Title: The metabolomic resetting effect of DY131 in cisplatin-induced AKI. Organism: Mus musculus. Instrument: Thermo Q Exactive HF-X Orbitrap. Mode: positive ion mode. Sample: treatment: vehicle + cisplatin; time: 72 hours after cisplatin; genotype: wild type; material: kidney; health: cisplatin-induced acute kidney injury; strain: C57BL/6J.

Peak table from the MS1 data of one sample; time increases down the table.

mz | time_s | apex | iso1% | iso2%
200.0 | 300 | 1.3e5 | - | -
172.1 | 300 | 1.2e5 | - | -
250.1 | 300 | 1.1e5 | - | -
226.2 | 300 | 9.2e4 | - | -
266.1 | 300 | 7.6e4 | - | -
183.1 | 301 | 4.0e5 | - | -
228.1 | 301 | 2.3e5 | - | -
202.1 | 301 | 2.1e5 | - | -
177.1 | 302 | 6.1e4 | - | -
200.1 | 303 | 1.1e5 | - | -
239.1 | 303 | 8.3e4 | - | -
242.2 | 303 | 4.1e4 | - | -
149.1 | 303 | 2.9e4 | - | -
234.1 | 304 | 1.8e5 | - | -
241.1 | 304 | 1.3e5 | - | -
146.1 | 304 | 6.0e4 | - | -
238.1 | 304 | 3.9e4 | - | -
237.1 | 305 | 1.3e5 | - | -
256.2 | 305 | 8.7e4 | - | -
341.2 | 305 | 4.4e4 | - | -
194.1 | 305 | 4.1e4 | - | -
206.1 | 306 | 4.1e5 | 12 | -
201.0 | 306 | 1.6e5 | - | -
185.0 | 306 | 1.1e5 | - | -
245.1 | 306 | 7.4e4 | - | -
180.0 | 306 | 7.2e4 | - | -
297.0 | 306 | 2.6e4 | - | -
82.1 | 306 | 2.5e4 | - | -
138.1 | 307 | 2.8e5 | - | -
145.1 | 307 | 1.1e5 | - | -
195.0 | 307 | 7.6e4 | - | -
256.3 | 307 | 5.2e4 | - | -
124.0 | 307 | 4.0e4 | - | -
111.1 | 308 | 4.2e5 | - | -
122.1 | 308 | 2.9e5 | - | -
154.0 | 308 | 1.0e5 | - | -
298.1 | 308 | 9.1e4 | - | -
236.1 | 308 | 9.1e4 | - | -
323.0 | 308 | 6.8e4 | - | -
199.0 | 309 | 3.2e5 | - | -
215.1 | 309 | 1.4e5 | - | -
339.0 | 309 | 9.4e4 | - | -
125.1 | 309 | 8.6e4 | - | -
175.0 | 309 | 8.6e4 | - | -
158.1 | 309 | 6.3e4 | - | -
170.1 | 309 | 2.6e4 | - | -
260.1 | 310 | 2.9e5 | - | -
212.1 | 310 | 1.7e5 | 17 | -
210.0 | 310 | 4.5e4 | - | -
313.1 | 310 | 1.7e4 | - | -
101.1 | 311 | 1.8e5 | - | -
262.2 | 311 | 5.2e4 | - | -
178.1 | 311 | 1.6e4 | - | -
100.1 | 312 | 1.1e5 | - | -
217.1 | 312 | 9.7e4 | - | -
227.1 | 312 | 4.6e4 | - | -
142.1 | 312 | 4.1e4 | - | -
139.0 | 312 | 1.8e5 | - | -
279.0 | 312 | 1.6e5 | - | -
320.1 | 312 | 1.5e5 | - | -
83.1 | 312 | 1.4e5 | - | -
159.0 | 312 | 1.1e5 | - | -
274.2 | 312 | 9.0e4 | - | -
225.0 | 312 | 7.8e4 | - | -
304.1 | 312 | 7.6e4 | - | -
298.1 | 312 | 5.9e4 | - | -
434.1 | 312 | 5.7e4 | - | -
153.1 | 313 | 2.5e5 | - | -
263.1 | 313 | 1.4e5 | - | -
205.0 | 313 | 9.9e4 | - | -
363.1 | 313 | 6.9e4 | - | -
359.1 | 313 | 6.2e4 | - | -
375.1 | 313 | 3.1e4 | - | -
302.2 | 314 | 7.5e4 | - | -
582.5 | 316 | 1.0e5 | - | -
318.2 | 316 | 9.7e4 | - | -
149.0 | 316 | 9.0e4 | - | -
270.0 | 317 | 4.0e5 | - | -
330.0 | 317 | 3.0e5 | - | -
518.1 | 317 | 2.9e5 | - | -
1018.1 | 317 | 2.4e5 | - | -
878.1 | 317 | 2.4e5 | - | -
1001.1 | 317 | 2.0e5 | - | -
94.1 | 317 | 2.0e5 | - | -
753.1 | 317 | 1.7e5 | - | -
287.0 | 317 | 1.3e5 | - | -
314.0 | 317 | 7.0e4 | - | -
90.1 | 317 | 6.5e4 | - | -
310.1 | 318 | 2.9e5 | - | -
260.1 | 318 | 2.1e5 | - | -
332.5 | 318 | 1.4e5 | - | -
230.0 | 318 | 1.3e5 | - | -
416.0 | 318 | 8.9e4 | - | -
316.0 | 318 | 7.3e4 | - | -
157.1 | 319 | 2.2e5 | - | -
773.1 | 319 | 1.5e5 | - | -
292.0 | 319 | 1.3e5 | - | -
262.1 | 320 | 3.6e5 | - | -
428.2 | 320 | 2.4e5 | - | -
106.1 | 320 | 2.3e5 | - | -
387.0 | 320 | 1.8e5 | - | -
86.1 | 320 | 1.5e5 | - | -
83.1 | 320 | 1.4e5 | - | -
398.0 | 320 | 1.0e5 | - | -
395.5 | 320 | 9.7e4 | - | -
388.0 | 320 | 9.6e4 | - | -
298.1 | 320 | 7.9e4 | - | -
88.1 | 320 | 7.1e4 | - | -
414.0 | 321 | 3.6e5 | - | -
237.2 | 321 | 4.0e4 | - | -
152.0 | 321 | 3.9e4 | - | -
124.1 | 322 | 1.0e5 | - | -
291.1 | 322 | 4.8e4 | - | -
363.1 | 322 | 4.7e4 | - | -
170.1 | 322 | 4.5e4 | - | -
148.1 | 323 | 3.6e5 | - | -
302.2 | 323 | 6.4e4 | - | -
344.0 | 323 | 2.7e5 | - | -
159.1 | 323 | 2.3e5 | - | -
271.2 | 323 | 2.2e5 | - | -
383.1 | 323 | 1.9e5 | - | -
343.2 | 323 | 1.5e5 | - | -
259.1 | 323 | 9.0e4 | - | -
469.0 | 323 | 7.0e4 | - | -
282.1 | 323 | 4.1e4 | - | -
263.1 | 324 | 2.8e5 | - | -
320.1 | 324 | 2.0e5 | - | -
279.0 | 324 | 1.8e5 | - | -
243.1 | 324 | 1.8e5 | - | -
228.1 | 324 | 1.6e5 | - | -
391.1 | 324 | 1.3e5 | - | -
344.2 | 324 | 9.0e4 | - | -
332.0 | 324 | 7.4e4 | - | -
359.1 | 324 | 7.1e4 | - | -
103.1 | 325 | 1.3e5 | - | -
407.1 | 325 | 9.2e4 | - | -
261.1 | 325 | 6.3e4 | - | -
288.3 | 325 | 4.6e4 | - | -
434.1 | 325 | 4.0e4 | - | -
152.1 | 325 | 3.9e4 | - | -
304.2 | 326 | 1.9e5 | - | -
91.1 | 326 | 1.8e5 | - | -
220.1 | 326 | 7.5e4 | - | -
144.1 | 327 | 3.2e5 | - | -
106.1 | 327 | 1.4e5 | - | -
430.2 | 328 | 7.1e4 | - | -
225.2 | 328 | 3.6e4 | - | -
128.1 | 329 | 2.4e5 | - | -
155.1 | 329 | 1.6e5 | - | -
184.1 | 330 | 4.2e5 | - | -
111.1 | 330 | 3.6e5 | - | -
277.1 | 330 | 1.9e5 | - | -
98.1 | 330 | 1.8e5 | - | -
139.1 | 330 | 1.3e5 | - | -
246.1 | 330 | 7.1e4 | - | -
75.1 | 330 | 6.9e4 | - | -
157.1 | 331 | 2.5e5 | - | -
255.1 | 331 | 1.9e5 | - | -
174.1 | 331 | 1.6e5 | - | -
314.9 | 331 | 1.3e5 | - | -
269.0 | 331 | 4.7e4 | - | -
146.0 | 331 | 4.1e4 | - | -
339.1 | 332 | 1.7e5 | - | -
176.0 | 332 | 1.4e5 | - | -
156.0 | 333 | 3.4e5 | - | -
225.0 | 333 | 7.2e4 | - | -
290.0 | 334 | 3.6e5 | - | -
294.9 | 334 | 2.9e5 | - | -
189.1 | 334 | 2.2e5 | - | -
222.8 | 334 | 1.4e5 | - | -
218.9 | 335 | 2.8e5 | - | -
184.9 | 335 | 2.4e5 | - | -
282.9 | 335 | 1.6e5 | - | -
279.0 | 335 | 1.3e5 | - | -
610.8 | 335 | 9.4e4 | - | -
80.0 | 335 | 4.1e5 | - | -
280.9 | 335 | 2.9e5 | - | -
378.8 | 335 | 2.2e5 | - | -
414.9 | 335 | 1.1e5 | - | -
883.7 | 335 | 1.1e5 | - | -
197.0 | 335 | 9.1e4 | - | -
82.0 | 335 | 6.9e4 | - | -
486.8 | 336 | 3.7e5 | - | -
1020.7 | 336 | 3.1e5 | - | -
112.9 | 336 | 3.0e5 | - | -
728.8 | 336 | 2.9e5 | - | -
584.8 | 336 | 2.7e5 | - | -
826.8 | 336 | 2.5e5 | - | -
866.7 | 336 | 2.0e5 | - | -
488.8 | 336 | 1.8e5 | - | -
318.9 | 336 | 1.6e5 | - | -
964.7 | 336 | 1.6e5 | - | -
924.8 | 336 | 1.6e5 | - | -
1022.7 | 336 | 1.5e5 | - | -
220.9 | 336 | 1.3e5 | - | -
912.7 | 336 | 9.0e4 | - | -
194.9 | 336 | 8.7e4 | - | -
150.9 | 336 | 7.4e4 | - | -
192.9 | 337 | 4.1e5 | - | -
392.9 | 337 | 3.7e5 | - | -
472.8 | 337 | 3.5e5 | - | -
316.9 | 337 | 3.2e5 | - | -
570.8 | 337 | 2.7e5 | - | -
768.7 | 337 | 1.8e5 | - | -
804.7 | 337 | 1.5e5 | - | -
114.9 | 337 | 1.4e5 | - | -
806.7 | 337 | 1.2e5 | - | -
586.8 | 337 | 1.1e5 | - | -
201.9 | 337 | 9.5e4 | - | -
330.8 | 338 | 2.5e5 | - | -
274.9 | 338 | 1.4e5 | - | -
706.7 | 338 | 7.8e4 | - | -
156.0 | 339 | 2.6e5 | - | -
140.0 | 339 | 1.9e5 | - | -
314.8 | 340 | 2.3e5 | - | -
242.1 | 340 | 1.8e5 | - | -
119.1 | 340 | 1.8e5 | - | -
370.8 | 340 | 8.9e4 | - | -
276.8 | 340 | 5.6e4 | - | -
160.9 | 341 | 2.6e5 | - | -
232.8 | 341 | 6.2e4 | - | -
162.9 | 341 | 4.4e4 | - | -
227.0 | 342 | 8.9e4 | - | -
159.1 | 342 | 8.6e4 | - | -
236.1 | 342 | 3.7e4 | - | -
298.8 | 342 | 2.4e4 | - | -
72.1 | 342 | 1.4e4 | - | -
164.1 | 343 | 2.9e5 | - | -
206.1 | 343 | 1.1e5 | - | -
247.1 | 343 | 1.0e5 | - | -
189.1 | 343 | 9.9e4 | - | -
259.1 | 343 | 3.7e4 | - | -
194.1 | 343 | 2.6e4 | - | -
361.0 | 343 | 1.8e4 | - | -
165.1 | 344 | 4.0e5 | - | -
199.0 | 344 | 8.9e4 | - | -
225.2 | 344 | 3.0e4 | - | -
149.1 | 344 | 2.6e4 | - | -
139.1 | 345 | 1.2e5 | - | -
153.1 | 345 | 7.4e4 | - | -
158.1 | 345 | 5.8e4 | - | -
226.2 | 345 | 5.1e4 | - | -
81.1 | 345 | 4.2e4 | - | -
241.1 | 346 | 1.4e5 | - | -
150.0 | 346 | 2.9e4 | - | -
140.1 | 346 | 6.6e4 | - | -
201.0 | 346 | 5.4e4 | - | -
290.1 | 346 | 4.4e4 | - | -
194.1 | 346 | 4.1e4 | - | -
320.2 | 346 | 4.0e4 | - | -
157.1 | 347 | 3.5e5 | - | -
229.2 | 347 | 2.1e5 | - | -
270.2 | 347 | 6.9e4 | - | -
197.1 | 347 | 5.5e4 | - | -
225.2 | 347 | 3.3e4 | - | -
298.8 | 347 | 1.9e4 | - | -
70.1 | 347 | 1.6e4 | - | -
217.1 | 348 | 1.4e5 | - | -
113.0 | 348 | 3.5e4 | - | -
536.2 | 348 | 2.6e4 | - | -
268.1 | 349 | 1.4e5 | - | -
186.1 | 349 | 1.2e5 | - | -
226.2 | 349 | 5.6e4 | - | -
325.1 | 349 | 2.7e4 | - | -
224.1 | 349 | 1.6e4 | - | -
269.1 | 350 | 6.4e4 | - | -
166.1 | 350 | 5.9e4 | - | -
177.1 | 350 | 5.5e4 | - | -
98.1 | 351 | 1.1e5 | - | -
84.1 | 352 | 2.4e5 | - | -
257.1 | 352 | 1.3e5 | - | -
169.3 | 352 | 1.1e5 | - | -
161.2 | 352 | 7.9e4 | - | -
179.0 | 352 | 2.8e4 | - | -
193.1 | 352 | 2.1e4 | - | -
100.1 | 353 | 1.2e5 | - | -
78.9 | 353 | 1.5e4 | - | -
201.1 | 354 | 4.2e5 | 9 | -
117.1 | 354 | 1.6e5 | - | -
228.1 | 354 | 1.3e5 | - | -
200.1 | 354 | 1.3e5 | - | -
267.1 | 354 | 1.0e5 | - | -
113.1 | 354 | 6.5e4 | - | -
148.0 | 355 | 3.7e5 | - | -
132.9 | 355 | 5.8e4 | - | -
129.1 | 355 | 4.5e4 | - | -
430.1 | 355 | 2.5e4 | - | -
186.1 | 356 | 3.9e5 | - | -
90.1 | 356 | 1.7e5 | - | -
241.2 | 356 | 1.4e5 | - | -
256.1 | 356 | 1.4e5 | - | -
124.1 | 356 | 1.2e5 | - | -
207.1 | 356 | 6.1e4 | - | -
288.2 | 356 | 5.3e4 | - | -
225.2 | 356 | 3.7e4 | - | -
312.1 | 356 | 1.3e4 | - | -
97.1 | 357 | 2.5e5 | - | -
208.2 | 357 | 2.1e5 | - | -
145.1 | 357 | 1.0e5 | - | -
95.1 | 357 | 7.5e4 | - | -
237.2 | 357 | 5.0e4 | - | -
216.1 | 357 | 4.8e4 | - | -
101.1 | 358 | 1.5e5 | - | -
230.2 | 358 | 1.4e5 | - | -
168.1 | 358 | 8.3e4 | - | -
310.1 | 358 | 5.4e4 | - | -
281.1 | 358 | 3.2e4 | - | -
142.1 | 358 | 3.0e4 | - | -
417.2 | 358 | 1.9e4 | - | -
197.1 | 358 | 1.7e4 | - | -
327.2 | 358 | 1.5e4 | - | -
176.1 | 359 | 8.8e4 | - | -
273.1 | 359 | 7.4e4 | - | -
70.1 | 359 | 1.0e4 | - | -
243.1 | 360 | 1.5e5 | - | -
178.1 | 360 | 8.1e4 | - | -
256.3 | 360 | 5.1e4 | - | -
233.9 | 360 | 4.3e4 | - | -
224.1 | 360 | 2.3e4 | - | -
240.0 | 360 | 1.9e4 | - | -
278.0 | 360 | 1.8e4 | - | -
322.2 | 360 | 1.6e4 | - | -
129.1 | 361 | 2.2e5 | - | -
143.1 | 361 | 1.1e5 | - | -
200.1 | 361 | 6.6e4 | - | -
175.0 | 361 | 4.5e4 | - | -
235.9 | 361 | 4.4e4 | - | -
211.0 | 361 | 3.7e4 | - | -
310.2 | 361 | 3.6e4 | - | -
252.2 | 361 | 2.1e4 | - | -
182.0 | 362 | 1.1e5 | - | -
189.1 | 362 | 5.2e4 | - | -
194.2 | 362 | 5.1e4 | - | -
237.2 | 362 | 4.6e4 | - | -
432.2 | 362 | 3.1e4 | - | -
149.1 | 362 | 2.9e4 | - | -
238.2 | 362 | 1.7e4 | - | -
344.2 | 363 | 3.8e5 | - | -
87.1 | 363 | 2.4e5 | - | -
190.1 | 363 | 2.1e5 | - | -
113.1 | 363 | 5.6e4 | - | -
88.1 | 363 | 5.1e4 | - | -
290.2 | 363 | 4.9e4 | - | -
141.1 | 364 | 2.0e5 | - | -
83.1 | 364 | 1.9e5 | - | -
125.1 | 364 | 9.6e4 | - | -
218.1 | 364 | 4.8e4 | - | -
236.1 | 364 | 4.7e4 | - | -
212.2 | 364 | 2.7e4 | - | -
145.0 | 365 | 3.9e5 | - | -
137.0 | 365 | 3.8e5 | - | -
203.1 | 365 | 1.4e5 | - | -
215.1 | 365 | 8.8e4 | - | -
259.1 | 365 | 5.9e4 | - | -
337.1 | 365 | 2.7e4 | - | -
107.1 | 365 | 1.9e4 | - | -
112.1 | 366 | 2.4e5 | - | -
453.1 | 366 | 1.8e5 | - | -
431.1 | 366 | 1.5e5 | - | -
226.2 | 366 | 9.5e4 | - | -
359.1 | 366 | 4.9e4 | - | -
320.2 | 366 | 4.8e4 | - | -
81.0 | 366 | 4.5e4 | - | -
304.1 | 366 | 3.1e4 | - | -
257.1 | 367 | 9.6e4 | - | -
91.1 | 367 | 3.3e5 | - | -
86.1 | 367 | 1.1e5 | - | -
322.0 | 370 | 3.3e5 | - | -
541.0 | 371 | 1.6e5 | - | -
586.9 | 372 | 2.7e5 | - | -
295.0 | 372 | 1.8e5 | - | -
356.9 | 373 | 3.9e5 | - | -
340.9 | 374 | 3.9e5 | - | -
380.8 | 374 | 2.4e5 | - | -
103.0 | 375 | 3.4e5 | - | -
139.1 | 376 | 1.2e5 | - | -
85.0 | 376 | 8.3e4 | - | -
233.1 | 376 | 3.3e5 | - | -
204.1 | 376 | 3.1e5 | - | -
178.1 | 376 | 9.9e4 | - | -
241.2 | 377 | 1.5e5 | - | -
245.1 | 377 | 1.5e5 | - | -
74.0 | 377 | 7.4e4 | - | -
250.1 | 377 | 7.2e4 | - | -
108.1 | 378 | 2.3e5 | - | -
160.1 | 378 | 8.1e4 | - | -
109.1 | 378 | 6.4e4 | - | -
323.1 | 379 | 3.5e4 | - | -
407.2 | 380 | 4.0e5 | - | -
175.1 | 380 | 3.4e5 | - | -
83.1 | 380 | 3.1e5 | - | -
169.1 | 380 | 2.8e5 | - | -
165.0 | 380 | 1.9e5 | - | -
139.1 | 380 | 1.2e5 | - | -
87.1 | 381 | 2.3e5 | - | -
141.1 | 381 | 1.8e5 | - | -
127.1 | 381 | 1.1e5 | - | -
226.2 | 381 | 7.9e4 | - | -
273.0 | 381 | 5.1e4 | - | -
221.1 | 381 | 2.6e4 | - | -
